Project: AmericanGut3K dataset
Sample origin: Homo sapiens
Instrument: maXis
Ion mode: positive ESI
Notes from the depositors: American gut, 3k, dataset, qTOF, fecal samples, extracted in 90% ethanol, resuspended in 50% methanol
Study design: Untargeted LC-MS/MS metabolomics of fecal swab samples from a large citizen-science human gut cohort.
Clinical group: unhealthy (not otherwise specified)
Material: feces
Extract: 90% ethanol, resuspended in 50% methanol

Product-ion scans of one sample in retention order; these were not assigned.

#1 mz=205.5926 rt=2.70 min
[183.078, 1000],
[161.065, 300],
[139.051, 213],
[148.059, 182],
[145.019, 138],
[189.042, 138],
[169.861, 125],
[181.042, 117],
[163.025, 102],
[190.046, 86],
[167.021, 71],
[139.015, 69],
[135.050, 58],
[149.127, 56]

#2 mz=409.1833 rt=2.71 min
[407.188, 1000],
[409.184, 460],
[349.183, 82]

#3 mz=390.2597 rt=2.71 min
[371.228, 1000],
[133.086, 388],
[89.059, 348],
[372.232, 215],
[388.254, 191],
[177.112, 189],
[373.234, 49],
[221.137, 48],
[283.178, 40]

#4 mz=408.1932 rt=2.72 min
[408.193, 1000],
[349.182, 528],
[350.190, 97]

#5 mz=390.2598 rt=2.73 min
[371.228, 1000],
[89.060, 422],
[133.086, 414],
[372.232, 268],
[388.254, 178],
[177.112, 154],
[221.138, 57],
[373.229, 48],
[265.164, 45]

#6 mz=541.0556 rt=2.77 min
[271.032, 1000],
[156.012, 542],
[272.033, 118],
[273.030, 63]

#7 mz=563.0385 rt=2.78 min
[293.014, 1000],
[294.019, 151],
[295.010, 130]

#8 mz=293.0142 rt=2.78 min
[293.013, 1000],
[103.039, 116],
[132.958, 104],
[201.996, 99],
[291.169, 96],
[84.080, 93],
[172.076, 90],
[154.995, 87],
[92.052, 84],
[111.093, 84],
[228.947, 84],
[275.139, 75],
[138.968, 72],
[156.075, 72]

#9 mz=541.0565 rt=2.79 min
[271.031, 1000],
[156.012, 396],
[272.037, 139],
[273.027, 68]

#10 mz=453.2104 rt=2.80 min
[453.210, 1000],
[451.210, 54],
[316.054, 20],
[262.058, 16],
[442.659, 16],
[271.040, 15],
[320.129, 14],
[116.035, 14],
[391.211, 13],
[205.068, 13],
[272.025, 13],
[367.093, 12],
[350.147, 12],
[290.013, 11]

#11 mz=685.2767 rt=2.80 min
[415.253, 1000],
[416.257, 314],
[89.059, 256],
[133.085, 171],
[177.113, 117],
[271.031, 98],
[156.011, 85],
[221.133, 59],
[283.179, 43]

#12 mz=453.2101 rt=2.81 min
[451.215, 1000],
[453.210, 325],
[393.208, 109]

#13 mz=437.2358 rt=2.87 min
[437.240, 1000],
[251.020, 83],
[303.086, 75],
[274.988, 69],
[242.005, 63],
[89.061, 61],
[232.928, 59],
[247.105, 57],
[345.208, 57],
[335.941, 55],
[363.160, 55],
[335.062, 53],
[138.091, 49],
[140.062, 47]

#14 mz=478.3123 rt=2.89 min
[459.280, 1000],
[476.307, 523],
[133.086, 438],
[89.059, 388],
[177.112, 259],
[460.284, 240],
[221.139, 73],
[461.284, 55],
[265.166, 45]

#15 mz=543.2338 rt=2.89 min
[497.222, 1000],
[207.057, 192],
[233.074, 187],
[189.048, 137],
[277.096, 135],
[499.236, 124],
[498.236, 114],
[453.203, 109],
[304.119, 101],
[153.085, 96],
[268.079, 88],
[88.111, 86],
[353.359, 83],
[187.102, 78]

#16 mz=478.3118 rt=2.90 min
[459.280, 1000],
[476.307, 552],
[133.085, 522],
[89.059, 448],
[177.112, 253],
[460.284, 239],
[221.139, 63],
[461.285, 63],
[415.253, 47]

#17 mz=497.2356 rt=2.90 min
[497.238, 1000],
[495.242, 836],
[437.236, 201]

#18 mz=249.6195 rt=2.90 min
[227.102, 1000],
[207.056, 616],
[205.093, 549],
[189.045, 462],
[183.076, 304],
[174.077, 292],
[233.070, 269],
[161.066, 225],
[196.085, 223],
[181.035, 220],
[145.016, 142],
[126.044, 113],
[163.032, 110],
[230.068, 110]

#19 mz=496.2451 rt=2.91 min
[496.245, 1000],
[437.235, 390],
[438.236, 51],
[439.236, 20]

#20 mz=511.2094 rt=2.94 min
[509.221, 1000],
[451.214, 180],
[511.212, 121],
[393.214, 93],
[452.211, 43]

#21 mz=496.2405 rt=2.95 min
[496.247, 1000],
[437.236, 524],
[438.245, 80],
[361.254, 70],
[235.981, 67],
[442.955, 67],
[196.123, 55],
[437.192, 53],
[407.179, 52],
[107.074, 49],
[163.092, 49],
[347.995, 44],
[369.124, 44],
[429.042, 44]

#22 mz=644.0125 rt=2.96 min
[644.008, 1000],
[641.004, 280],
[602.013, 201],
[274.025, 129],
[565.098, 129],
[641.507, 126],
[373.975, 110],
[578.730, 110],
[246.922, 107],
[480.078, 104],
[484.089, 104],
[623.016, 101],
[641.359, 101],
[213.126, 97]

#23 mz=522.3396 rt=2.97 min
[520.333, 1000],
[503.306, 940],
[133.086, 406],
[89.060, 311],
[504.309, 228],
[177.112, 222],
[221.139, 81],
[505.311, 55],
[522.339, 52],
[459.281, 44],
[309.191, 43]

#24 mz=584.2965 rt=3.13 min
[584.301, 1000],
[525.295, 616],
[432.024, 164],
[522.904, 142],
[288.928, 116],
[398.092, 116],
[546.366, 116],
[558.008, 110],
[526.298, 106],
[582.382, 106],
[311.085, 94],
[120.064, 90],
[337.145, 84],
[463.321, 84]

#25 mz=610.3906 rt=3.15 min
[608.385, 1000],
[591.359, 393],
[89.059, 246],
[133.086, 232],
[592.362, 141],
[177.112, 102],
[610.391, 60]

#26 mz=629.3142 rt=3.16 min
[629.315, 1000],
[627.324, 64],
[569.298, 53],
[585.268, 29],
[519.451, 26],
[626.376, 24],
[81.033, 22],
[550.273, 22],
[574.218, 20],
[268.064, 19],
[346.101, 19],
[494.483, 19],
[133.086, 18],
[503.207, 18]

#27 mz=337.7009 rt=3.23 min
[89.060, 1000],
[133.084, 809],
[315.156, 645],
[144.079, 615],
[166.091, 546],
[188.103, 399],
[329.192, 371],
[207.052, 299],
[189.045, 227],
[232.127, 227],
[163.032, 216],
[210.109, 169],
[145.012, 144],
[315.665, 144]

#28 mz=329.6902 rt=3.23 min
[89.059, 1000],
[133.085, 796],
[144.078, 770],
[188.104, 698],
[166.090, 394],
[210.110, 172],
[221.139, 152],
[207.102, 132],
[307.152, 118],
[220.043, 112],
[146.039, 109],
[179.120, 103],
[189.104, 95],
[278.859, 95]

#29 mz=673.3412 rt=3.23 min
[671.348, 1000],
[673.339, 441],
[613.341, 88]

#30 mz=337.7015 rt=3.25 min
[89.059, 1000],
[144.078, 741],
[182.081, 685],
[293.147, 546],
[232.127, 472],
[207.051, 444],
[306.107, 444],
[163.026, 389],
[183.081, 324],
[218.096, 315],
[283.174, 296],
[259.082, 278],
[163.098, 268],
[336.173, 268]

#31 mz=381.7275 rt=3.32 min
[89.060, 1000],
[133.085, 945],
[373.216, 649],
[177.114, 609],
[188.103, 609],
[166.090, 581],
[144.077, 453],
[210.119, 415],
[232.128, 319],
[254.143, 285],
[276.154, 134],
[122.065, 121],
[362.725, 118],
[217.099, 109]

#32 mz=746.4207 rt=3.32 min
[746.421, 1000],
[742.472, 47],
[743.474, 36],
[133.092, 26],
[476.527, 20],
[182.974, 19],
[543.275, 17],
[550.668, 17]

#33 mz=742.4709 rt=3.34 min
[740.463, 1000],
[89.059, 278],
[133.086, 278],
[723.432, 236],
[177.111, 146],
[742.479, 109],
[724.446, 108]

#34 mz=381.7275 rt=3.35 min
[89.060, 1000],
[188.104, 564],
[210.115, 532],
[133.085, 495],
[373.218, 453],
[166.093, 420],
[144.077, 334],
[177.111, 300],
[254.138, 168],
[221.138, 166],
[124.079, 137],
[373.718, 114],
[189.110, 112],
[232.130, 83]

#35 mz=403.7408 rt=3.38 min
[89.060, 1000],
[133.085, 730],
[188.104, 478],
[166.089, 442],
[177.112, 426],
[144.078, 398],
[395.230, 385],
[210.118, 254],
[254.143, 237],
[395.733, 218],
[221.140, 156],
[381.195, 117],
[384.736, 114],
[384.237, 112]

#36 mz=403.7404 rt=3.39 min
[89.059, 1000],
[133.085, 862],
[395.225, 555],
[188.102, 456],
[144.078, 441],
[177.113, 410],
[166.091, 385],
[254.145, 244],
[210.116, 240],
[232.133, 225],
[384.233, 205],
[175.096, 158],
[243.155, 135],
[395.727, 122]

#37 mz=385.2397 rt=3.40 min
[89.060, 1000],
[133.085, 979],
[155.100, 419],
[177.111, 326],
[102.070, 244],
[221.140, 191],
[124.082, 188],
[199.124, 158],
[146.095, 117],
[134.088, 88],
[190.124, 86],
[186.114, 81],
[265.165, 72],
[87.042, 56]

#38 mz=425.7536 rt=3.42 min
[89.059, 1000],
[133.086, 847],
[188.104, 506],
[166.090, 491],
[417.241, 455],
[210.113, 344],
[232.131, 275],
[177.111, 257],
[254.143, 248],
[221.138, 182],
[417.740, 181],
[144.078, 119],
[406.254, 116],
[395.234, 115]

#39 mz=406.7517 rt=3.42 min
[89.059, 1000],
[133.086, 738],
[177.113, 488],
[155.099, 257],
[221.136, 166],
[80.054, 161],
[124.080, 137],
[199.129, 117],
[102.067, 98],
[87.046, 62],
[395.718, 45],
[90.063, 44],
[146.096, 41]

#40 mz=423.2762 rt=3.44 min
[89.058, 1000],
[133.085, 798],
[177.112, 754],
[406.247, 609],
[188.103, 590],
[417.238, 511],
[221.137, 458],
[415.266, 454],
[210.118, 438],
[417.715, 410],
[199.126, 397],
[102.068, 338],
[232.131, 319],
[421.223, 262]

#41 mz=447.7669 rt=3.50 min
[89.060, 1000],
[133.086, 979],
[439.253, 443],
[166.091, 416],
[210.116, 324],
[177.117, 271],
[144.076, 266],
[428.267, 215],
[221.142, 213],
[188.102, 205],
[232.136, 201],
[439.761, 166],
[193.050, 146],
[437.290, 146]

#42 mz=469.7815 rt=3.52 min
[89.058, 1000],
[133.086, 562],
[461.267, 557],
[177.113, 408],
[144.077, 404],
[221.139, 357],
[166.090, 298],
[188.104, 281],
[210.116, 280],
[276.155, 226],
[232.131, 174],
[254.145, 170],
[450.276, 168],
[461.774, 136]

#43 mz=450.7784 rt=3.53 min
[133.087, 1000],
[89.059, 709],
[177.112, 461],
[155.099, 294],
[221.137, 224],
[193.048, 191],
[124.082, 179],
[146.093, 143],
[199.123, 134],
[102.069, 117],
[80.054, 104],
[219.126, 66],
[175.093, 61],
[164.106, 55]

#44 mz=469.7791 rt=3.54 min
[133.086, 1000],
[89.059, 881],
[144.076, 571],
[188.104, 485],
[254.143, 333],
[461.270, 312],
[450.278, 284],
[210.117, 239],
[177.113, 226],
[166.089, 223],
[459.287, 223],
[462.267, 193],
[221.139, 183],
[178.121, 157]

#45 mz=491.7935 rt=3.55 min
[483.283, 1000],
[133.085, 837],
[177.112, 488],
[89.059, 481],
[483.780, 407],
[472.287, 402],
[491.791, 357],
[166.091, 354],
[221.138, 342],
[254.147, 245],
[188.105, 194],
[199.124, 183],
[124.081, 171],
[232.133, 152]

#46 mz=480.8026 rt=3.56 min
[89.060, 1000],
[177.112, 539],
[133.085, 531],
[479.246, 504],
[166.092, 243],
[210.116, 230],
[144.079, 220],
[188.104, 152],
[265.168, 141],
[221.139, 126],
[243.153, 116],
[199.127, 110],
[124.080, 108],
[102.069, 103]

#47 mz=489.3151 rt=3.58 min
[133.086, 1000],
[89.061, 955],
[177.112, 524],
[221.138, 374],
[483.777, 370],
[232.126, 362],
[144.078, 350],
[188.106, 334],
[193.051, 287],
[483.275, 275],
[480.804, 271],
[472.288, 269],
[210.118, 225],
[487.264, 174]

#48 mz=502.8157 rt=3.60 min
[133.086, 1000],
[89.059, 517],
[177.112, 509],
[501.260, 380],
[221.139, 284],
[188.104, 254],
[166.093, 172],
[155.100, 137],
[144.078, 95],
[199.126, 93],
[254.142, 89],
[232.130, 85],
[243.154, 74],
[102.067, 72]

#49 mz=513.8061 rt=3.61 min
[505.295, 1000],
[89.059, 975],
[133.085, 834],
[513.805, 671],
[505.794, 626],
[144.076, 391],
[210.117, 390],
[188.105, 307],
[502.815, 292],
[166.093, 268],
[177.114, 249],
[254.144, 230],
[276.157, 198],
[503.319, 183]

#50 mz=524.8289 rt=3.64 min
[133.085, 1000],
[89.059, 974],
[177.112, 686],
[221.139, 471],
[523.275, 421],
[210.116, 255],
[243.151, 217],
[188.105, 210],
[232.129, 203],
[199.125, 201],
[155.098, 173],
[524.832, 134],
[254.146, 129],
[102.068, 123]

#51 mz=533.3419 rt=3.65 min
[133.085, 1000],
[177.113, 799],
[89.059, 656],
[527.304, 543],
[166.090, 421],
[193.052, 399],
[524.825, 354],
[525.334, 300],
[188.108, 283],
[221.142, 263],
[298.170, 240],
[527.809, 208],
[210.116, 206],
[265.162, 186]

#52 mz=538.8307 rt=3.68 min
[133.086, 1000],
[89.059, 904],
[177.113, 518],
[155.099, 381],
[221.141, 306],
[199.125, 265],
[102.068, 149],
[80.054, 142],
[124.080, 135],
[146.094, 131],
[243.152, 109],
[265.163, 107],
[175.095, 98],
[131.069, 96]

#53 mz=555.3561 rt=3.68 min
[133.086, 1000],
[549.322, 718],
[89.060, 717],
[177.112, 459],
[546.843, 378],
[254.142, 205],
[144.077, 200],
[221.138, 192],
[549.818, 166],
[555.356, 155],
[166.087, 148],
[547.349, 140],
[210.117, 135],
[276.154, 115]

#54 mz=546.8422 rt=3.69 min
[133.085, 1000],
[89.059, 758],
[545.286, 373],
[177.111, 359],
[243.152, 228],
[188.106, 209],
[221.137, 165],
[199.126, 161],
[124.082, 156],
[265.164, 126],
[538.826, 126],
[178.117, 117],
[144.077, 114],
[155.104, 108]

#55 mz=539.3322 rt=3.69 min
[133.086, 1000],
[177.112, 481],
[89.060, 448],
[155.100, 301],
[124.081, 212],
[243.152, 175],
[221.139, 173],
[199.125, 161],
[87.045, 153],
[265.167, 130],
[168.111, 113],
[80.055, 70],
[212.133, 66],
[178.116, 61]

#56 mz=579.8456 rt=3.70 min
[579.843, 1000],
[571.331, 555],
[89.059, 497],
[133.085, 441],
[177.112, 326],
[193.049, 317],
[577.371, 221],
[571.832, 198],
[568.855, 190],
[166.093, 147],
[188.104, 141],
[563.277, 117],
[221.139, 116],
[295.691, 114]

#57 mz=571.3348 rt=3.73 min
[133.086, 1000],
[89.060, 837],
[177.111, 351],
[232.128, 268],
[221.135, 258],
[569.307, 231],
[188.104, 177],
[210.116, 177],
[243.150, 149],
[117.095, 113],
[131.072, 85],
[265.168, 85],
[524.978, 83],
[568.305, 81]

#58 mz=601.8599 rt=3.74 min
[601.860, 1000],
[133.086, 821],
[89.059, 709],
[177.113, 395],
[593.351, 387],
[593.846, 304],
[232.131, 239],
[591.366, 214],
[590.873, 210],
[166.091, 184],
[221.136, 173],
[188.101, 164],
[210.116, 160],
[144.078, 138]

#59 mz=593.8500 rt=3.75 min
[133.086, 1000],
[177.112, 838],
[89.060, 818],
[221.138, 339],
[166.089, 293],
[298.174, 221],
[87.043, 206],
[254.139, 173],
[210.119, 152],
[144.078, 146],
[265.165, 135],
[188.102, 134],
[199.123, 111],
[232.133, 111]

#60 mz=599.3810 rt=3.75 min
[133.085, 1000],
[89.060, 802],
[593.347, 658],
[177.114, 392],
[144.078, 363],
[591.374, 330],
[590.870, 309],
[221.139, 292],
[593.858, 257],
[210.119, 208],
[597.297, 200],
[232.132, 196],
[596.315, 160],
[87.045, 153]

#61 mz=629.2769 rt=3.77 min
[626.351, 1000],
[626.850, 728],
[629.279, 576],
[627.356, 237],
[89.060, 55]

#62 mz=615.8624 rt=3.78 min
[89.059, 1000],
[133.085, 918],
[177.115, 485],
[221.142, 447],
[144.076, 180],
[166.094, 149],
[612.868, 146],
[243.152, 145],
[613.879, 139],
[178.115, 132],
[331.956, 132],
[254.141, 123],
[287.170, 118],
[227.927, 103]

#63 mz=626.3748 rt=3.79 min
[623.033, 1000],
[624.035, 326],
[133.085, 244],
[177.113, 167],
[89.060, 125],
[624.372, 100],
[623.871, 84],
[541.009, 78],
[221.141, 76],
[265.163, 68],
[245.936, 65],
[622.024, 65],
[243.154, 64],
[289.945, 43]

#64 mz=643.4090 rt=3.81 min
[133.085, 1000],
[89.059, 889],
[637.371, 866],
[634.891, 713],
[637.873, 676],
[177.115, 653],
[641.006, 514],
[444.186, 472],
[144.078, 394],
[635.398, 375],
[635.900, 370],
[298.173, 347],
[188.100, 333],
[210.122, 306]

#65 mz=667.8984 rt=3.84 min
[667.896, 1000],
[133.088, 706],
[89.059, 506],
[656.908, 427],
[177.112, 386],
[665.924, 359],
[665.419, 318],
[659.888, 314],
[659.383, 302],
[657.409, 284],
[193.049, 233],
[144.078, 194],
[660.388, 188],
[232.128, 173]

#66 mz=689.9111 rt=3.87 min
[133.086, 1000],
[689.906, 963],
[687.440, 526],
[89.058, 435],
[177.111, 396],
[221.139, 298],
[681.397, 298],
[134.091, 241],
[678.917, 203],
[687.933, 185],
[681.892, 132],
[265.164, 109],
[642.262, 109],
[485.789, 100]

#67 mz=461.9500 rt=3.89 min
[89.059, 1000],
[133.085, 828],
[124.080, 492],
[177.111, 414],
[155.101, 258],
[80.054, 242],
[102.068, 221],
[146.095, 208],
[221.137, 180],
[199.129, 88],
[131.073, 78],
[87.042, 63],
[188.102, 56],
[190.119, 53]

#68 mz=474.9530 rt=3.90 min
[133.086, 1000],
[177.112, 625],
[89.061, 575],
[124.081, 337],
[155.100, 318],
[80.055, 264],
[102.068, 198],
[221.139, 132],
[210.118, 122],
[87.044, 111],
[199.126, 108],
[146.095, 106],
[166.090, 87],
[329.150, 85]

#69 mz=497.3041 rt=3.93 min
[133.084, 1000],
[89.058, 816],
[177.113, 494],
[124.081, 375],
[166.092, 323],
[199.127, 272],
[210.119, 209],
[188.100, 194],
[144.077, 183],
[414.338, 178],
[146.097, 177],
[265.165, 172],
[221.142, 137],
[254.143, 125]

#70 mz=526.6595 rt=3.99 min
[177.113, 1000],
[89.059, 922],
[133.085, 814],
[102.067, 563],
[221.138, 388],
[188.103, 374],
[124.079, 342],
[199.127, 304],
[265.166, 272],
[146.092, 260],
[87.042, 230],
[309.186, 215],
[210.118, 203],
[168.110, 171]

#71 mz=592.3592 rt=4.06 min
[133.086, 1000],
[177.112, 767],
[89.059, 605],
[155.099, 473],
[124.080, 376],
[199.127, 335],
[221.139, 326],
[343.169, 260],
[232.127, 223],
[243.149, 209],
[87.043, 197],
[210.113, 170],
[276.156, 165],
[90.061, 146]

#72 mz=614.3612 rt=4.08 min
[89.060, 1000],
[166.092, 906],
[144.075, 863],
[177.112, 848],
[609.360, 805],
[188.102, 753],
[133.088, 695],
[609.017, 652],
[221.139, 601],
[276.150, 579],
[279.816, 464],
[265.140, 442],
[607.372, 399],
[168.107, 384]

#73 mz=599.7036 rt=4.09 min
[133.084, 1000],
[221.141, 537],
[89.059, 313],
[177.113, 291],
[124.081, 248],
[168.106, 199],
[103.037, 181],
[166.091, 156],
[155.100, 146],
[188.104, 137],
[134.087, 127],
[144.078, 119],
[87.042, 116],
[232.134, 113]

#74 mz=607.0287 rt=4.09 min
[133.086, 1000],
[89.059, 765],
[177.112, 530],
[199.126, 437],
[155.100, 351],
[124.081, 270],
[265.164, 207],
[146.093, 193],
[221.139, 176],
[243.149, 153],
[180.102, 134],
[210.115, 126],
[303.168, 122],
[168.102, 105]

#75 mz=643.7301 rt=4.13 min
[133.085, 1000],
[89.057, 537],
[177.116, 419],
[87.045, 393],
[243.156, 332],
[221.141, 309],
[188.107, 299],
[166.089, 272],
[638.372, 215],
[199.128, 211],
[91.080, 208],
[169.130, 171],
[217.155, 164],
[309.190, 164]

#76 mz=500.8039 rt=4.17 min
[133.086, 1000],
[177.113, 863],
[89.059, 735],
[199.134, 385],
[155.100, 327],
[146.094, 226],
[102.066, 209],
[124.084, 190],
[221.137, 190],
[144.078, 179],
[80.055, 168],
[166.088, 126],
[345.146, 126],
[138.060, 117]

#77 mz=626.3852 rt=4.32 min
[623.032, 1000],
[624.032, 278],
[133.086, 139],
[89.061, 110],
[177.114, 70],
[622.028, 63],
[541.002, 60],
[287.949, 60],
[247.934, 58],
[124.080, 57],
[155.099, 56],
[456.991, 49],
[221.138, 49],
[245.938, 45]

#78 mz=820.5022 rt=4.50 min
[133.086, 1000],
[89.059, 688],
[177.112, 617],
[221.139, 402],
[146.095, 287],
[243.154, 247],
[265.163, 197],
[199.125, 174],
[87.045, 133],
[287.180, 121],
[144.075, 118],
[818.242, 106],
[190.127, 91],
[113.059, 85]

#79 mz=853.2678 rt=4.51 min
[133.086, 1000],
[89.059, 805],
[177.113, 655],
[221.139, 296],
[199.126, 282],
[124.081, 271],
[265.167, 239],
[243.153, 199],
[309.188, 191],
[146.095, 169],
[102.067, 148],
[131.072, 148],
[80.055, 145],
[87.045, 136]

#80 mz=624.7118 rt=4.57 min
[622.028, 1000],
[623.032, 182],
[133.086, 120],
[89.060, 104],
[177.113, 85],
[540.005, 79],
[124.080, 50],
[102.068, 41]

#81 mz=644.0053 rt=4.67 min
[89.059, 1000],
[177.112, 833],
[133.087, 636],
[221.139, 464],
[124.082, 379],
[117.089, 294],
[146.092, 282],
[644.008, 282],
[166.094, 264],
[102.067, 233],
[309.194, 227],
[155.103, 188],
[331.177, 176],
[87.046, 170]

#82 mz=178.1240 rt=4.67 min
[178.123, 1000],
[119.052, 248],
[171.973, 74],
[120.057, 72],
[94.066, 69],
[159.010, 63]

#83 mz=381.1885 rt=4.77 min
[381.185, 1000],
[321.168, 232],
[121.104, 101],
[323.147, 83],
[161.128, 72],
[372.753, 72],
[358.999, 66],
[115.979, 64],
[122.104, 63],
[219.170, 63],
[321.136, 59],
[369.026, 59],
[149.038, 55],
[263.161, 55]

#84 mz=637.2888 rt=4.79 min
[637.286, 1000],
[301.153, 892],
[155.099, 428],
[429.171, 378],
[133.085, 296],
[80.054, 258],
[302.165, 238],
[89.059, 208],
[102.066, 185],
[177.114, 179],
[303.125, 179],
[516.237, 170],
[87.047, 158],
[282.156, 129]

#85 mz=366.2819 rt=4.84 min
[307.277, 1000],
[366.284, 870],
[262.214, 828],
[240.228, 435],
[126.053, 263],
[241.237, 202],
[308.274, 187],
[201.160, 160],
[303.173, 160],
[327.158, 134],
[180.103, 122],
[333.110, 114],
[349.692, 114],
[345.027, 107]

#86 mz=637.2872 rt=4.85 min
[637.287, 1000],
[301.156, 802],
[283.142, 276],
[89.059, 229],
[224.075, 226],
[124.079, 217],
[431.181, 198],
[634.251, 195],
[177.117, 189],
[302.161, 177],
[273.159, 173],
[303.134, 136],
[516.231, 136],
[133.079, 130]

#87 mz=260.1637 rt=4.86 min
[184.982, 1000],
[198.094, 867],
[187.096, 833],
[219.051, 833],
[123.084, 800],
[228.962, 800],
[162.047, 667],
[241.111, 567]

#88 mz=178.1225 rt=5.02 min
[178.124, 1000],
[91.054, 105],
[74.930, 96],
[130.942, 86],
[167.085, 83],
[119.049, 68],
[167.046, 62],
[143.001, 56]

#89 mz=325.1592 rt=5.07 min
[325.162, 1000],
[168.970, 175],
[228.150, 122],
[265.153, 94],
[308.203, 94],
[207.119, 91],
[83.085, 84],
[242.071, 78],
[99.043, 69],
[323.159, 69],
[221.162, 62],
[323.180, 62],
[265.108, 59],
[243.166, 50]

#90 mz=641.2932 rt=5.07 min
[343.133, 1000],
[89.061, 115],
[344.129, 107],
[288.823, 105],
[131.090, 99],
[177.107, 80],
[345.137, 80],
[339.159, 72],
[211.138, 70],
[212.136, 68],
[319.196, 68],
[161.003, 64],
[202.081, 64],
[425.151, 64]

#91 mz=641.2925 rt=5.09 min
[343.132, 1000],
[344.132, 212],
[102.069, 145],
[419.255, 90],
[461.219, 90],
[638.422, 85],
[257.820, 80],
[337.108, 80],
[305.150, 78],
[361.149, 78],
[171.136, 74],
[341.730, 74],
[273.147, 71],
[565.011, 67]
